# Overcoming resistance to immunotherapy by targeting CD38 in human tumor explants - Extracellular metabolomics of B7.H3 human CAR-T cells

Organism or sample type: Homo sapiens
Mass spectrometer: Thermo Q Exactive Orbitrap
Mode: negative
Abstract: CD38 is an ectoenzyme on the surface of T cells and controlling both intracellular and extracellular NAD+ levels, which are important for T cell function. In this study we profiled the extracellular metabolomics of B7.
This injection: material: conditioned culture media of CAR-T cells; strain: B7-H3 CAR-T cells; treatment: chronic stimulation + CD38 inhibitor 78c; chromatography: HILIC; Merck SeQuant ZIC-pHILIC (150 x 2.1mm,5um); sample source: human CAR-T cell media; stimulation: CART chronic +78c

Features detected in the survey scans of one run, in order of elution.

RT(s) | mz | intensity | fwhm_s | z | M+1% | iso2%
295 | 266.118 | 2.8e5 | 18 | - | - | -
295 | 306.058 | 2.3e5 | 12 | - | - | -
295 | 153.019 | 2.1e5 | 16 | - | - | -
295 | 434.087 | 1.7e5 | 18 | - | - | -
295 | 279.038 | 1.7e5 | 12 | - | - | -
296 | 164.066 | 5.3e5 | 14 | - | - | -
296 | 408.140 | 3.7e5 | 12 | - | - | -
296 | 519.129 | 1.6e5 | 16 | - | - | -
297 | 167.021 | 4.4e5 | 29 | 1 | 19 | -
297 | 393.112 | 4.1e5 | 31 | - | - | -
297 | 323.106 | 3.4e5 | 54 | - | - | -
297 | 410.087 | 3.1e5 | 16 | - | - | -
297 | 596.174 | 2.2e5 | 14 | - | - | -
298 | 144.066 | 1.6e6 | 38 | - | - | -
298 | 542.127 | 2.5e5 | 22 | - | - | -
298 | 135.045 | 1.8e5 | 36 | - | - | -
300 | 245.077 | 7.8e5 | 17 | - | - | -
301 | 130.051 | 4.4e5 | 40 | - | - | -
301 | 371.002 | 1.5e5 | 14 | - | - | -
303 | 188.986 | 5.5e5 | 18 | - | - | -
303 | 435.063 | 1.8e5 | 9 | - | - | -
303 | 244.118 | 1.7e5 | 45 | - | - | -
304 | 168.013 | 4.4e5 | 30 | - | - | -
304 | 169.061 | 3.6e5 | 38 | - | - | -
304 | 197.009 | 3.1e5 | 23 | - | - | -
304 | 241.035 | 2.4e5 | 36 | - | - | -
304 | 644.250 | 2.0e5 | 24 | - | - | -
305 | 150.022 | 1.5e5 | 9 | - | - | -
308 | 176.071 | 4.6e5 | 84 | - | - | -
308 | 247.045 | 4.2e5 | 31 | - | - | -
308 | 525.066 | 4.1e5 | 31 | - | - | -
308 | 224.090 | 3.9e5 | 31 | - | - | -
308 | 82.954 | 2.7e5 | 17 | - | - | -
308 | 214.108 | 1.5e5 | 32 | - | - | -
308 | 363.983 | 1.5e5 | 21 | - | - | -
310 | 210.973 | 4.9e5 | 12 | - | - | -
310 | 288.950 | 3.5e5 | 6 | - | - | -
310 | 197.056 | 1.9e5 | 30 | - | - | -
310 | 201.040 | 1.6e5 | 58 | - | - | -
310 | 94.983 | 1.6e5 | 24 | - | - | -
310 | 125.900 | 1.5e5 | 10 | - | - | -
311 | 103.040 | 1.3e6 | 44 | - | - | -
311 | 216.087 | 7.9e5 | 39 | - | - | -
311 | 100.040 | 4.0e5 | 21 | - | - | -
311 | 188.056 | 2.8e5 | 54 | - | - | -
311 | 165.019 | 2.6e5 | 215 | - | - | -
311 | 150.022 | 1.9e5 | 7 | - | - | -
311 | 291.052 | 1.8e5 | 12 | - | - | -
311 | 84.045 | 1.7e5 | 50 | - | - | -
312 | 98.024 | 7.6e5 | 346 | - | - | -
312 | 230.066 | 3.1e5 | 38 | - | - | -
312 | 273.072 | 2.1e5 | 44 | - | - | -
312 | 194.017 | 2.0e5 | 21 | - | - | -
313 | 196.028 | 4.8e5 | 23 | - | - | -
314 | 194.905 | 1.0e6 | 25 | - | - | -
314 | 170.996 | 3.6e5 | 43 | - | - | -
314 | 189.021 | 3.0e5 | 15 | - | - | -
314 | 225.051 | 2.8e5 | 22 | - | - | -
314 | 272.990 | 2.4e5 | 10 | - | - | -
314 | 155.046 | 1.9e5 | 24 | - | - | -
314 | 136.028 | 1.5e5 | 17 | - | - | -
315 | 183.087 | 1.5e6 | 10 | 1 | 9 | -
315 | 72.993 | 3.6e5 | 17 | - | - | -
315 | 372.970 | 3.2e5 | 22 | - | - | -
315 | 552.164 | 2.9e5 | 10 | - | - | -
315 | 133.996 | 1.9e5 | 17 | - | - | -
316 | 293.051 | 6.4e5 | 13 | - | - | -
316 | 257.030 | 6.3e5 | 28 | 1 | 15 | -
316 | 190.076 | 6.3e5 | 14 | - | - | -
316 | 294.993 | 4.8e5 | 25 | - | - | -
316 | 463.035 | 3.8e5 | 21 | - | - | -
316 | 360.065 | 3.3e5 | 24 | 1 | 28 | -
316 | 272.882 | 2.7e5 | 25 | - | - | -
316 | 390.130 | 1.7e5 | 23 | - | - | -
316 | 129.038 | 1.6e5 | 36 | - | - | -
318 | 157.013 | 1.4e6 | 16 | - | - | -
318 | 195.013 | 7.7e5 | 21 | - | - | -
318 | 413.083 | 7.5e5 | 28 | 1 | 21 | -
318 | 160.061 | 4.0e5 | 20 | - | - | -
318 | 137.024 | 3.3e5 | 29 | - | - | -
318 | 197.005 | 2.9e5 | 15 | - | - | -
318 | 463.072 | 2.0e5 | 23 | - | - | -
318 | 263.051 | 1.8e5 | 12 | - | - | -
318 | 172.987 | 1.6e5 | 14 | - | - | -
318 | 299.040 | 1.6e5 | 23 | - | - | -
319 | 142.051 | 8.9e5 | 39 | - | - | -
319 | 140.035 | 2.7e5 | 52 | - | - | -
319 | 88.040 | 2.3e5 | 47 | - | - | -
319 | 195.905 | 1.6e5 | 29 | - | - | -
320 | 110.024 | 7.1e5 | 58 | - | - | -
320 | 327.996 | 1.5e5 | 35 | - | - | -
321 | 229.082 | 9.5e5 | 38 | 1 | 16 | -
321 | 153.067 | 3.9e5 | 25 | - | - | -
321 | 144.030 | 3.3e5 | 53 | - | - | -
321 | 226.083 | 1.7e5 | 18 | - | - | -
322 | 171.077 | 1.6e6 | 15 | - | - | -
322 | 281.150 | 2.6e5 | 30 | - | - | -
322 | 357.046 | 1.7e5 | 23 | - | - | -
322 | 207.077 | 1.7e5 | 16 | - | - | -
323 | 146.045 | 1.4e6 | 53 | - | - | -
323 | 75.009 | 3.5e5 | 33 | - | - | -
323 | 302.068 | 3.5e5 | 11 | - | - | -
323 | 288.107 | 2.9e5 | 14 | - | - | -
323 | 130.126 | 2.4e5 | 6 | - | - | -
323 | 390.157 | 2.3e5 | 22 | - | - | -
323 | 183.029 | 1.9e5 | 24 | - | - | -
323 | 300.039 | 1.8e5 | 14 | - | - | -
325 | 199.024 | 3.1e5 | 71 | - | - | -
325 | 125.900 | 2.0e5 | 25 | - | - | -
326 | 303.052 | 1.1e6 | 11 | - | - | -
326 | 263.022 | 9.3e5 | 24 | - | - | -
326 | 190.050 | 3.0e5 | 29 | - | - | -
326 | 185.093 | 2.6e5 | 16 | - | - | -
327 | 250.007 | 4.1e5 | 14 | - | - | -
327 | 278.124 | 2.9e5 | 13 | - | - | -
327 | 302.056 | 2.8e5 | 8 | - | - | -
327 | 130.076 | 2.5e5 | 17 | - | - | -
327 | 183.006 | 2.2e5 | 9 | - | - | -
327 | 276.043 | 2.0e5 | 22 | - | - | -
327 | 173.026 | 1.9e5 | 16 | - | - | -
327 | 261.061 | 1.6e5 | 50 | - | - | -
328 | 328.980 | 8.4e5 | 15 | - | - | -
328 | 294.178 | 5.3e5 | 154 | - | - | -
328 | 130.096 | 2.4e5 | 14 | - | - | -
328 | 327.984 | 2.1e5 | 15 | - | - | -
328 | 132.868 | 1.9e5 | 50 | - | - | -
329 | 251.003 | 1.6e6 | 14 | - | - | -
329 | 131.084 | 1.1e6 | 17 | - | - | -
329 | 136.101 | 3.2e5 | 17 | - | - | -
329 | 99.008 | 3.1e5 | 16 | - | - | -
329 | 138.019 | 2.2e5 | 16 | - | - | -
329 | 198.113 | 2.1e5 | 11 | - | - | -
329 | 200.093 | 2.0e5 | 59 | - | - | -
329 | 307.055 | 1.6e5 | 37 | - | - | -
330 | 156.103 | 4.5e5 | 18 | - | - | -
330 | 198.954 | 4.4e5 | 67 | - | - | -
330 | 236.105 | 3.9e5 | 199 | - | - | -
330 | 96.969 | 3.5e5 | 234 | - | - | -
330 | 144.975 | 1.7e5 | 224 | - | - | -
330 | 323.156 | 1.6e5 | 9 | - | - | -
330 | 125.996 | 1.5e5 | 18 | - | - | -
331 | 89.020 | 7.6e5 | 14 | - | - | -
331 | 103.015 | 6.9e5 | 10 | - | - | -
331 | 139.051 | 4.5e5 | 40 | - | - | -
331 | 89.014 | 4.1e5 | 13 | - | - | -
331 | 242.139 | 2.7e5 | 15 | - | - | -
331 | 246.033 | 1.6e5 | 18 | - | - | -
333 | 283.163 | 9.1e5 | 16 | 1 | 14 | -
333 | 224.092 | 8.9e5 | 11 | - | - | -
333 | 198.149 | 5.8e5 | 17 | - | - | -
333 | 180.103 | 2.1e5 | 23 | - | - | -
333 | 257.924 | 1.6e5 | 28 | - | - | -
333 | 340.050 | 1.5e5 | 8 | - | - | -
334 | 89.021 | 1.6e6 | 10 | - | - | -
334 | 131.093 | 4.8e5 | 13 | - | - | -
334 | 304.052 | 3.8e5 | 24 | - | - | -
334 | 158.082 | 3.7e5 | 23 | - | - | -
334 | 200.061 | 3.5e5 | 13 | - | - | -
334 | 259.920 | 1.5e5 | 16 | - | - | -
335 | 245.030 | 1.1e6 | 36 | - | - | -
335 | 244.063 | 9.6e5 | 43 | 1 | 14 | -
335 | 201.057 | 8.8e5 | 16 | - | - | -
335 | 130.095 | 8.7e5 | 9 | - | - | -
335 | 89.002 | 7.1e5 | 11 | - | - | -
335 | 170.079 | 4.9e5 | 16 | - | - | -
335 | 130.078 | 4.1e5 | 11 | - | - | -
335 | 333.091 | 2.7e5 | 16 | - | - | -
335 | 240.028 | 2.7e5 | 17 | - | - | -
335 | 238.108 | 1.5e5 | 6 | - | - | -
336 | 100.985 | 1.3e6 | 109 | - | - | -
336 | 133.031 | 5.4e5 | 45 | - | - | -
336 | 217.052 | 4.1e5 | 16 | - | - | -
336 | 243.067 | 3.3e5 | 20 | - | - | -
336 | 298.913 | 2.5e5 | 40 | - | - | -
336 | 116.959 | 2.4e5 | 231 | - | - | -
336 | 127.003 | 2.1e5 | 37 | - | - | -
337 | 232.924 | 8.1e5 | 9 | - | - | -
337 | 154.947 | 7.1e5 | 68 | - | - | -
337 | 238.127 | 4.5e5 | 24 | - | - | -
337 | 130.126 | 4.5e5 | 16 | - | - | -
337 | 198.040 | 3.3e5 | 48 | - | - | -
337 | 223.008 | 2.6e5 | 14 | - | - | -
337 | 222.011 | 2.6e5 | 13 | - | - | -
337 | 310.902 | 2.6e5 | 6 | - | - | -
337 | 174.954 | 2.5e5 | 13 | - | - | -
337 | 194.939 | 2.4e5 | 23 | - | - | -
337 | 82.030 | 1.9e5 | 5 | - | - | -
337 | 134.973 | 1.8e5 | 54 | - | - | -
337 | 292.891 | 1.8e5 | 16 | - | - | -
337 | 157.051 | 1.5e5 | 25 | - | - | -
338 | 199.072 | 2.8e5 | 45 | - | - | -
338 | 173.957 | 2.5e5 | 31 | - | - | -
338 | 228.098 | 2.2e5 | 18 | - | - | -
338 | 392.959 | 1.7e5 | 39 | - | - | -
339 | 189.004 | 1.7e5 | 7 | - | - | -
339 | 174.077 | 1.6e5 | 26 | - | - | -
339 | 179.056 | 1.4e5 | 13 | - | - | -
341 | 99.020 | 1.6e5 | 16 | - | - | -
342 | 256.028 | 2.3e5 | 29 | - | - | -
342 | 116.035 | 2.0e5 | 31 | - | - | -
342 | 233.083 | 1.8e5 | 16 | - | - | -
342 | 166.050 | 1.5e5 | 14 | - | - | -
343 | 298.989 | 8.8e5 | 15 | - | - | -
343 | 89.033 | 4.2e5 | 7 | - | - | -
343 | 186.054 | 3.2e5 | 12 | - | - | -
343 | 171.102 | 2.0e5 | 15 | - | - | -
343 | 114.019 | 1.8e5 | 84 | - | - | -
343 | 925.719 | 1.7e5 | 38 | - | - | -
344 | 211.008 | 4.4e5 | 51 | - | - | -
344 | 203.036 | 1.7e5 | 29 | - | - | -
345 | 89.046 | 7.1e5 | 16 | - | - | -
345 | 89.014 | 5.8e5 | 7 | - | - | -
345 | 155.046 | 2.3e5 | 23 | - | - | -
345 | 89.009 | 2.1e5 | 36 | - | - | -
345 | 204.913 | 1.5e5 | 13 | - | - | -
348 | 155.001 | 4.1e5 | 6 | - | - | -
348 | 280.902 | 1.9e5 | 17 | - | - | -
349 | 327.996 | 1.9e5 | 26 | - | - | -
349 | 188.939 | 1.8e5 | 75 | - | - | -
350 | 192.001 | 3.8e5 | 51 | - | - | -
351 | 320.895 | 2.1e5 | 25 | - | - | -
352 | 186.053 | 4.5e5 | 13 | - | - | -
352 | 111.020 | 3.5e5 | 31 | - | - | -
352 | 243.031 | 3.0e5 | 28 | - | - | -
352 | 276.931 | 2.8e5 | 56 | - | - | -
352 | 212.090 | 1.6e5 | 13 | - | - | -
352 | 230.052 | 1.5e5 | 21 | - | - | -
353 | 336.898 | 3.4e5 | 41 | - | - | -
353 | 242.101 | 3.2e5 | 18 | - | - | -
353 | 228.931 | 2.9e5 | 52 | - | - | -
354 | 187.052 | 1.0e6 | 20 | - | - | -
354 | 247.062 | 8.2e5 | 17 | - | - | -
354 | 187.055 | 5.8e5 | 9 | - | - | -
356 | 130.080 | 7.8e5 | 15 | - | - | -
356 | 130.095 | 4.1e5 | 17 | - | - | -
356 | 132.094 | 4.1e5 | 17 | - | - | -
356 | 231.048 | 3.4e5 | 17 | - | - | -
356 | 130.048 | 3.4e5 | 15 | - | - | -
356 | 261.078 | 2.3e5 | 28 | - | - | -
356 | 246.066 | 2.2e5 | 15 | - | - | -
356 | 88.004 | 1.8e5 | 51 | - | - | -
356 | 129.092 | 1.7e5 | 16 | - | - | -
357 | 131.084 | 7.7e5 | 21 | - | - | -
357 | 229.082 | 7.5e5 | 36 | - | - | -
357 | 366.963 | 7.0e5 | 15 | - | - | -
357 | 123.902 | 4.6e5 | 93 | - | - | -
357 | 187.071 | 4.1e5 | 24 | - | - | -
357 | 403.068 | 3.4e5 | 15 | - | - | -
357 | 219.077 | 2.7e5 | 29 | - | - | -
357 | 444.940 | 2.4e5 | 20 | - | - | -
357 | 347.956 | 2.1e5 | 16 | - | - | -
357 | 327.100 | 1.9e5 | 13 | - | - | -
357 | 183.077 | 1.7e5 | 29 | - | - | -
357 | 91.740 | 1.6e5 | 30 | - | - | -
357 | 272.882 | 1.6e5 | 30 | - | - | -
358 | 130.094 | 6.2e5 | 22 | - | - | -
358 | 201.057 | 6.2e5 | 26 | - | - | -
358 | 237.004 | 4.2e5 | 33 | - | - | -
358 | 289.985 | 3.2e5 | 17 | - | - | -
358 | 170.079 | 3.1e5 | 16 | - | - | -
358 | 161.009 | 2.4e5 | 25 | - | - | -
358 | 83.025 | 2.3e5 | 62 | - | - | -
358 | 236.008 | 2.3e5 | 40 | - | - | -
358 | 243.061 | 2.2e5 | 21 | - | - | -
358 | 259.920 | 1.5e5 | 14 | - | - | -
359 | 130.082 | 1.6e6 | 14 | - | - | -
359 | 116.071 | 9.0e5 | 17 | - | - | -
359 | 348.952 | 7.1e5 | 15 | - | - | -
359 | 287.989 | 6.9e5 | 36 | - | - | -
359 | 89.034 | 4.5e5 | 25 | - | - | -
359 | 130.127 | 4.3e5 | 14 | - | - | -
359 | 267.073 | 2.5e5 | 16 | - | - | -
359 | 206.067 | 2.4e5 | 22 | - | - | -
359 | 200.061 | 2.1e5 | 13 | - | - | -
359 | 140.035 | 1.7e5 | 26 | - | - | -
359 | 148.040 | 1.5e5 | 28 | - | - | -
360 | 269.978 | 1.2e6 | 22 | - | - | -
360 | 132.091 | 9.4e5 | 18 | - | - | -
360 | 89.047 | 6.3e5 | 17 | - | - | -
360 | 271.974 | 4.9e5 | 17 | - | - | -
360 | 178.072 | 4.8e5 | 16 | - | - | -
360 | 198.149 | 4.8e5 | 20 | - | - | -
360 | 262.097 | 4.4e5 | 13 | - | - | -
360 | 187.110 | 4.2e5 | 33 | - | - | -
360 | 130.104 | 3.4e5 | 14 | - | - | -
360 | 290.982 | 2.4e5 | 11 | - | - | -
360 | 176.092 | 2.4e5 | 10 | - | - | -
360 | 344.975 | 2.3e5 | 20 | - | - | -
360 | 132.868 | 2.3e5 | 10 | - | - | -
360 | 314.982 | 2.0e5 | 30 | - | - | -
360 | 143.035 | 1.5e5 | 17 | - | - | -
361 | 172.025 | 6.6e5 | 25 | - | - | -
361 | 372.970 | 3.9e5 | 20 | - | - | -
361 | 272.971 | 3.1e5 | 20 | - | - | -
361 | 171.027 | 1.5e5 | 20 | - | - | -
362 | 165.076 | 1.3e6 | 15 | - | - | -
362 | 298.989 | 9.6e5 | 14 | - | - | -
362 | 89.015 | 4.9e5 | 21 | - | - | -
362 | 365.966 | 2.1e5 | 21 | - | - | -
362 | 151.061 | 2.1e5 | 35 | - | - | -
362 | 255.062 | 1.9e5 | 17 | - | - | -
362 | 218.066 | 1.8e5 | 57 | - | - | -
362 | 349.952 | 1.8e5 | 14 | - | - | -
362 | 110.036 | 1.7e5 | 17 | - | - | -
362 | 233.047 | 1.6e5 | 15 | - | - | -
364 | 192.998 | 1.5e6 | 49 | - | - | -
364 | 145.014 | 1.2e6 | 36 | - | - | -
364 | 114.024 | 9.8e5 | 41 | - | - | -
364 | 89.015 | 5.1e5 | 23 | - | - | -
364 | 275.057 | 4.3e5 | 23 | - | - | -
364 | 301.019 | 3.1e5 | 23 | - | - | -
364 | 129.017 | 2.9e5 | 14 | - | - | -
364 | 281.111 | 2.3e5 | 15 | - | - | -
364 | 172.018 | 2.0e5 | 14 | - | - | -
364 | 322.040 | 1.7e5 | 21 | - | - | -
365 | 130.082 | 1.3e6 | 15 | - | - | -
365 | 188.048 | 7.8e5 | 29 | - | - | -
365 | 364.052 | 4.0e5 | 20 | - | - | -
365 | 186.974 | 3.8e5 | 28 | - | - | -
365 | 337.041 | 2.9e5 | 16 | - | - | -
365 | 128.071 | 2.9e5 | 24 | - | - | -
365 | 359.079 | 2.3e5 | 21 | - | - | -
365 | 367.014 | 1.7e5 | 13 | - | - | -
365 | 141.019 | 1.6e5 | 17 | - | - | -
365 | 277.056 | 1.5e5 | 15 | - | - | -
366 | 222.011 | 2.8e5 | 13 | - | - | -
366 | 138.019 | 1.6e5 | 23 | - | - | -
366 | 171.102 | 1.5e5 | 15 | - | - | -
367 | 130.048 | 3.2e5 | 10 | - | - | -
367 | 152.002 | 1.8e5 | 35 | - | - | -
368 | 302.000 | 7.7e5 | 14 | - | - | -
368 | 128.029 | 3.8e5 | 9 | - | - | -
368 | 169.061 | 3.6e5 | 28 | - | - | -
368 | 226.996 | 2.7e5 | 18 | - | - | -
368 | 385.025 | 2.5e5 | 20 | - | - | -
368 | 203.036 | 1.8e5 | 18 | - | - | -
368 | 125.024 | 1.6e5 | 20 | - | - | -
368 | 113.035 | 1.5e5 | 38 | - | - | -
369 | 89.020 | 5.0e5 | 8 | - | - | -
369 | 186.037 | 4.1e5 | 7 | - | - | -
369 | 319.077 | 3.2e5 | 13 | - | - | -
369 | 303.054 | 2.9e5 | 22 | - | - | -
369 | 261.042 | 2.9e5 | 22 | - | - | -
369 | 409.945 | 1.6e5 | 24 | - | - | -
371 | 225.064 | 6.8e5 | 18 | - | - | -
371 | 128.030 | 5.7e5 | 8 | - | - | -
371 | 288.040 | 5.3e5 | 18 | - | - | -
371 | 201.038 | 4.4e5 | 22 | - | - | -
371 | 190.035 | 2.9e5 | 18 | - | - | -
371 | 188.036 | 2.6e5 | 10 | - | - | -
371 | 204.970 | 1.6e5 | 21 | - | - | -
371 | 130.051 | 1.6e5 | 9 | - | - | -
372 | 155.001 | 1.0e6 | 24 | - | - | -
372 | 186.971 | 1.6e5 | 15 | - | - | -
372 | 171.012 | 1.4e5 | 8 | - | - | -
373 | 299.068 | 3.4e5 | 14 | - | - | -
373 | 177.040 | 2.3e5 | 32 | - | - | -
374 | 354.107 | 5.0e5 | 13 | - | - | -
374 | 190.009 | 2.6e5 | 24 | - | - | -
375 | 112.988 | 2.1e5 | 24 | - | - | -
376 | 201.088 | 2.7e5 | 16 | - | - | -
376 | 246.066 | 1.8e5 | 10 | - | - | -
376 | 88.040 | 1.7e5 | 18 | - | - | -
377 | 129.032 | 3.6e5 | 17 | - | - | -
377 | 285.085 | 2.0e5 | 17 | - | - | -
377 | 101.061 | 1.9e5 | 36 | - | - | -
377 | 142.066 | 1.5e5 | 15 | - | - | -
377 | 240.050 | 1.5e5 | 23 | - | - | -
379 | 233.030 | 4.6e5 | 35 | - | - | -
379 | 116.050 | 4.4e5 | 20 | 1 | 14 | -
379 | 233.021 | 1.7e5 | 13 | - | - | -
381 | 154.057 | 1.3e6 | 18 | - | - | -
381 | 111.008 | 9.5e5 | 20 | - | - | -
382 | 236.004 | 1.2e6 | 21 | - | - | -
382 | 158.061 | 1.6e5 | 23 | - | - | -
382 | 288.060 | 1.5e5 | 15 | - | - | -
386 | 310.096 | 4.3e5 | 65 | - | - | -
386 | 219.068 | 3.3e5 | 12 | - | - | -
387 | 155.001 | 1.2e6 | 16 | - | - | -
387 | 253.031 | 1.7e5 | 22 | - | - | -
388 | 121.050 | 9.2e5 | 15 | - | - | -
388 | 366.039 | 2.1e5 | 34 | - | - | -
389 | 128.031 | 5.4e5 | 12 | - | - | -
390 | 181.071 | 1.2e6 | 14 | - | - | -
391 | 225.024 | 3.9e5 | 14 | - | - | -
391 | 129.032 | 3.1e5 | 7 | - | - | -
396 | 257.986 | 1.1e6 | 16 | 1 | 9 | -
396 | 357.937 | 2.4e5 | 17 | 1 | 21 | -
396 | 209.949 | 1.9e5 | 9 | - | - | -
396 | 101.981 | 1.5e5 | 17 | - | - | -
397 | 339.927 | 2.7e5 | 17 | - | - | -
397 | 297.990 | 2.5e5 | 15 | - | - | -
397 | 449.014 | 1.4e5 | 15 | - | - | -
398 | 141.017 | 7.5e5 | 26 | - | - | -
398 | 270.101 | 4.0e5 | 46 | - | - | -
398 | 234.994 | 2.3e5 | 19 | - | - | -
398 | 333.091 | 1.7e5 | 8 | - | - | -
399 | 99.006 | 4.4e5 | 35 | - | - | -
399 | 201.025 | 4.3e5 | 12 | - | - | -
399 | 202.119 | 2.1e5 | 8 | - | - | -
